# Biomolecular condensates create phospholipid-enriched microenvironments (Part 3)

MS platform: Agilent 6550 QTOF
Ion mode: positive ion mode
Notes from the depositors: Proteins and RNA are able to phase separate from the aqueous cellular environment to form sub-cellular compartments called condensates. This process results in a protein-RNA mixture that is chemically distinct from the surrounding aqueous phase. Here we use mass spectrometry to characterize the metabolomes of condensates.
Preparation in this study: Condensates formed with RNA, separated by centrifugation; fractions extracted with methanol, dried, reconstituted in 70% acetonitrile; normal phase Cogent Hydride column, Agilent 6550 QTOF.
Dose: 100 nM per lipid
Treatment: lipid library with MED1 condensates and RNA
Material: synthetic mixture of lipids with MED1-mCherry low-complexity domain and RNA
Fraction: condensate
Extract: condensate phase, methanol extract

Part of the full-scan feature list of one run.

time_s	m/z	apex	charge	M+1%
636	365.167	1.1e5	-	-
637	59.060	1.9e5	-	-
637	351.227	1.3e5	1	17
638	351.152	9.5e5	1	16
638	623.137	6.4e5	1	23
638	953.173	1.0e5	1	36
638	681.189	6.8e4	-	-
639	315.081	1.0e6	1	11
639	331.045	2.7e5	1	11
639	937.207	5.2e4	-	-
640	915.227	3.0e5	1	32
644	150.113	7.5e4	-	-
648	247.093	7.0e4	-	-
651	132.066	1.1e5	-	-
652	293.101	2.3e7	1	20
652	160.061	3.3e5	-	-
652	294.171	2.7e5	-	-
659	235.094	3.5e6	1	8
659	331.046	1.7e5	-	-
666	187.072	1.3e6	1	8
669	249.108	1.7e5	1	12
673	118.086	2.5e5	-	-
676	177.087	1.7e5	1	8
684	368.255	7.5e4	-	-
686	352.155	5.6e4	-	-
695	351.152	3.5e5	-	-
706	191.103	1.3e5	1	8
709	277.190	1.2e5	-	-
722	148.097	7.0e4	-	-
723	365.167	2.8e5	-	-
723	351.228	2.5e5	1	22
723	189.087	1.5e5	-	-
723	335.233	5.0e4	-	-
724	177.088	1.2e6	1	6
727	59.060	3.1e5	-	-
733	205.119	8.8e4	-	-
739	369.240	1.8e5	1	23
756	129.066	5.9e5	1	6
764	383.254	1.4e5	-	-
787	224.129	2.9e5	-	-
798	194.117	5.7e4	-	-
825	322.133	1.6e5	-	-
849	417.286	8.4e4	1	28
850	451.293	2.6e5	1	25
850	433.282	1.6e5	1	29
850	531.200	1.3e5	1	18
851	141.114	3.1e6	1	7
851	465.308	1.3e5	1	28
852	85.076	6.1e4	-	-
880	321.130	1.2e6	-	-
915	292.114	1.2e5	-	-
942	293.173	8.0e5	-	-
948	174.076	7.3e4	-	-
952	118.122	9.2e4	-	-
953	307.116	1.5e7	1	13
955	385.091	6.4e4	-	-
956	309.119	3.3e5	1	11
958	237.112	1.9e5	-	-
1002	351.152	1.1e5	1	17
1006	315.081	3.4e6	1	10
1012	365.167	1.8e5	1	17
1013	329.097	5.3e6	1	11
1018	331.101	1.1e5	-	-
1020	314.096	9.3e4	-	-
1025	344.115	8.0e4	-	-
1028	343.112	5.7e5	-	-
1048	346.010	1.5e5	1	14
1051	367.992	6.3e4	-	-
1071	147.113	5.5e4	-	-
1078	268.999	1.1e5	1	8
1082	104.992	2.8e5	1	3
1082	186.996	1.9e5	-	-
1082	337.062	1.8e5	-	-
1091	359.044	8.6e4	-	-
1092	64.015	8.9e4	-	-
1093	247.131	1.1e5	1	16
1094	351.078	7.3e4	-	-
1099	299.162	7.4e4	-	-
1102	347.183	2.5e5	1	20
1105	334.171	5.0e4	-	-
1110	333.168	2.6e5	-	-
1127	367.094	7.2e4	-	-
1135	344.115	9.6e4	1	20
1138	343.112	6.8e5	-	-
1150	314.096	1.1e5	-	-
1151	329.097	6.5e6	1	11
1177	315.081	3.8e6	-	-
1182	317.085	7.6e4	1	11
1185	316.084	4.0e5	-	-
1216	295.103	6.3e4	-	-
1238	293.099	3.1e6	1	11
1252	160.060	5.4e4	-	-
1284	351.151	2.8e5	-	-
1307	365.167	5.6e5	1	17
1371	369.239	9.3e5	1	22
1381	313.983	1.1e5	1	18
1408	292.113	1.1e5	-	-
1414	308.117	1.5e6	-	-
1414	322.132	1.7e5	1	19
1418	174.075	5.8e4	-	-
1423	307.114	1.2e7	-	-
1423	309.118	2.6e5	-	-
1431	321.129	1.3e6	-	-
1468	235.091	1.2e5	-	-
1495	351.151	6.9e4	-	-
1509	209.189	5.4e4	1	20
1510	315.079	7.8e5	1	12
1522	343.109	2.1e5	1	14
1524	299.160	5.5e4	1	20
1525	277.180	3.2e5	-	-
1527	209.187	5.7e4	-	-
1543	283.201	3.2e5	-	-
1547	284.204	5.9e4	-	-
1548	59.059	1.2e6	1	2
1548	351.227	6.5e5	1	22
1548	383.254	6.4e5	1	22
1549	335.232	4.4e5	1	20
1550	170.129	1.2e6	1	9
1550	265.177	2.1e5	1	15
1550	156.113	7.3e4	-	-
1550	111.091	6.2e4	-	-
1551	155.129	5.1e5	-	-
1551	481.400	4.5e5	1	31
1551	495.416	2.3e5	1	31
1551	102.127	1.9e5	-	-
1551	331.053	1.7e5	1	13
1551	315.135	6.9e4	1	17
1551	115.122	6.7e4	-	-
1551	359.084	5.2e4	1	14
1551	363.156	4.9e4	1	18
1552	345.069	2.8e5	1	13
1552	322.236	2.1e5	1	21
1552	338.231	1.9e5	1	24
1552	46.063	1.7e5	-	-
1552	270.204	1.3e5	1	17
1552	86.095	5.9e4	-	-
1553	370.252	2.1e5	-	-
1554	356.242	8.5e4	1	23
1560	329.096	1.0e6	-	-
1560	291.197	6.1e4	-	-
1560	292.114	6.0e4	-	-
1561	330.094	1.2e5	1	23
1561	165.086	5.6e4	-	-
1562	277.182	5.5e5	-	-
1562	235.171	4.1e5	-	-
1562	223.207	3.9e5	-	-
1562	312.190	1.6e5	1	16
1562	302.196	1.1e5	-	-
1562	253.145	6.9e4	1	18
1562	209.154	4.9e4	-	-
1563	293.176	1.3e6	-	-
1563	225.150	1.2e6	-	-
1563	325.201	9.3e5	1	22
1563	221.119	7.9e5	1	16
1563	294.208	5.8e5	-	-
1563	251.238	3.8e5	-	-
1563	310.203	2.4e5	-	-
1563	309.206	2.1e5	-	-
1563	219.139	1.4e5	-	-
1563	322.132	1.4e5	1	21
1563	209.191	1.3e5	-	-
1563	310.235	1.1e5	-	-
1563	279.161	7.7e4	-	-
1563	265.181	5.8e4	1	20
1563	165.056	5.1e4	-	-
1564	277.175	5.9e5	-	-
1564	161.091	2.6e5	-	-
1564	238.138	6.4e4	-	-
1566	221.113	8.2e5	-	-
1566	237.216	2.5e5	1	18
1567	310.198	2.4e5	-	-
1567	203.101	2.4e5	-	-
1567	278.179	1.1e5	-	-
1567	302.191	1.1e5	-	-
1568	169.081	8.0e4	-	-
1571	252.235	6.9e4	-	-
1572	326.199	2.1e5	-	-
1572	309.201	2.1e5	-	-
1572	310.231	1.1e5	-	-
1572	197.149	8.1e4	-	-
1572	239.158	7.1e4	1	19
1572	257.170	6.0e4	-	-
1572	165.050	5.2e4	-	-
1573	165.092	5.8e4	-	-
1575	293.170	1.4e6	1	19
1575	225.145	1.3e6	-	-
1575	329.092	1.0e6	-	-
1575	294.202	5.9e5	-	-
1575	223.201	3.9e5	1	18
1575	343.107	1.5e5	-	-
1575	279.155	7.9e4	-	-
1575	291.190	6.2e4	-	-
1575	269.134	5.0e4	-	-
1576	165.056	5.3e4	-	-
1577	235.165	4.2e5	1	17
1577	251.232	3.8e5	-	-
1577	309.114	1.5e5	-	-
1577	295.198	1.3e5	-	-
1577	253.139	7.3e4	-	-
1578	322.128	1.6e5	-	-
